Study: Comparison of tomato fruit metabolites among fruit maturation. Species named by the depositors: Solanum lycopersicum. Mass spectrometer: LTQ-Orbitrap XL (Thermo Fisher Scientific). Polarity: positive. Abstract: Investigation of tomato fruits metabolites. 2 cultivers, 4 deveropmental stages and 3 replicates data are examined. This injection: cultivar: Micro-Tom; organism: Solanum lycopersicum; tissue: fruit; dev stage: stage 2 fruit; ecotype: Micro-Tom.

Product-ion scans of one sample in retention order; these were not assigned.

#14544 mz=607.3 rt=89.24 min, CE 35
607.0, 1000;
238.8, 11;
396.0, 5

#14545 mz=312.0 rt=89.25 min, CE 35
311.7, 1000;
269.7, 20

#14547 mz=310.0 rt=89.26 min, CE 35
309.7, 1000;
267.7, 25

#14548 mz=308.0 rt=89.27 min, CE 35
307.7, 1000;
265.7, 27

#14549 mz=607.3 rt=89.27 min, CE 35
607.1, 1000;
238.9, 11

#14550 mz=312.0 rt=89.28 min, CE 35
311.7, 1000;
269.7, 24

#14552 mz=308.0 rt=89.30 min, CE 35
307.7, 1000;
265.7, 27

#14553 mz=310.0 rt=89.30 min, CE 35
309.7, 1000;
267.7, 28;
281.8, 5;
268.7, 1;
245.8, 1;
292.0, 1;
300.0, 1

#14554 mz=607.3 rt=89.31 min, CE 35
607.1, 1000;
238.9, 14;
394.8, 5

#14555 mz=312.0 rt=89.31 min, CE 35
311.7, 1000;
269.7, 20

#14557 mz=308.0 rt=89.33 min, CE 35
307.7, 1000;
265.7, 23;
279.8, 5;
243.7, 1;
280.7, 1;
290.1, 1

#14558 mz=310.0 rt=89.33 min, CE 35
309.7, 1000;
267.7, 27

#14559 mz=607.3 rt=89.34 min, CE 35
607.0, 1000;
238.9, 11;
396.0, 7

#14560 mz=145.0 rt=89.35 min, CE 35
144.6, 1000

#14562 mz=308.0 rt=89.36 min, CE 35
307.7, 1000;
265.7, 25;
279.8, 4;
266.8, 1;
280.7, 1;
239.9, 1;
289.0, 1;
290.1, 1

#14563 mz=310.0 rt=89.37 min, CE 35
309.7, 1000;
267.7, 25

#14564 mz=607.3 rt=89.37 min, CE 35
607.0, 1000;
239.0, 11

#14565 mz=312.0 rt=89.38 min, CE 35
311.7, 1000;
269.6, 26

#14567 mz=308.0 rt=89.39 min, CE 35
307.7, 1000;
265.6, 29;
279.8, 6

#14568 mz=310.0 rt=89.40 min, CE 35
309.7, 1000;
267.7, 27

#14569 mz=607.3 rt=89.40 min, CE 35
607.0, 1000;
238.8, 12

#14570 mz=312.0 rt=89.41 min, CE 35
311.7, 1000;
269.7, 25

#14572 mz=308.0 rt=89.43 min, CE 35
307.7, 1000;
265.7, 26;
279.8, 6

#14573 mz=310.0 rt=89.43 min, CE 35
309.7, 1000;
267.7, 24

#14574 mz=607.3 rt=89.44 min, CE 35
607.1, 1000;
238.9, 7

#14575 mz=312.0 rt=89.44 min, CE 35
311.7, 1000;
269.6, 22

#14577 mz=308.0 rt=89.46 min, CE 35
307.7, 1000;
265.6, 27

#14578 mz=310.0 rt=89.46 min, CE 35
309.7, 1000;
267.7, 25;
281.8, 3;
289.7, 1;
292.3, 1;
246.9, 1;
282.8, 1;
291.3, 1;
237.9, 1

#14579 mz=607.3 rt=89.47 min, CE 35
607.1, 1000;
238.8, 10;
396.1, 5

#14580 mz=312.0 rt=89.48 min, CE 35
311.7, 1000;
269.7, 29

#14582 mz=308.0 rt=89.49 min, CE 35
307.7, 1000;
265.7, 24

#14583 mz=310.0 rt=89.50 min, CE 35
309.7, 1000;
267.7, 27

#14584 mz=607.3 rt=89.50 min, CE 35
607.0, 1000;
238.9, 9;
396.0, 6

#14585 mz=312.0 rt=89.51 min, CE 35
311.7, 1000;
269.7, 20

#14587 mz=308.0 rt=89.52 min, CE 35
307.7, 1000;
265.7, 26

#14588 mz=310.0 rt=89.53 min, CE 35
309.7, 1000;
267.8, 26;
281.8, 6

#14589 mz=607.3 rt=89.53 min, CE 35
607.0, 1000;
238.8, 9;
396.0, 6

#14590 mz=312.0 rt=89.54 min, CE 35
311.7, 1000;
269.6, 26

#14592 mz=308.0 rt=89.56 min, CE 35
307.7, 1000;
265.7, 24

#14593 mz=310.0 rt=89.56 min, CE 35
309.6, 1000;
267.7, 24;
281.7, 3;
268.7, 1;
291.3, 1;
282.9, 1;
243.9, 1;
203.9, 1
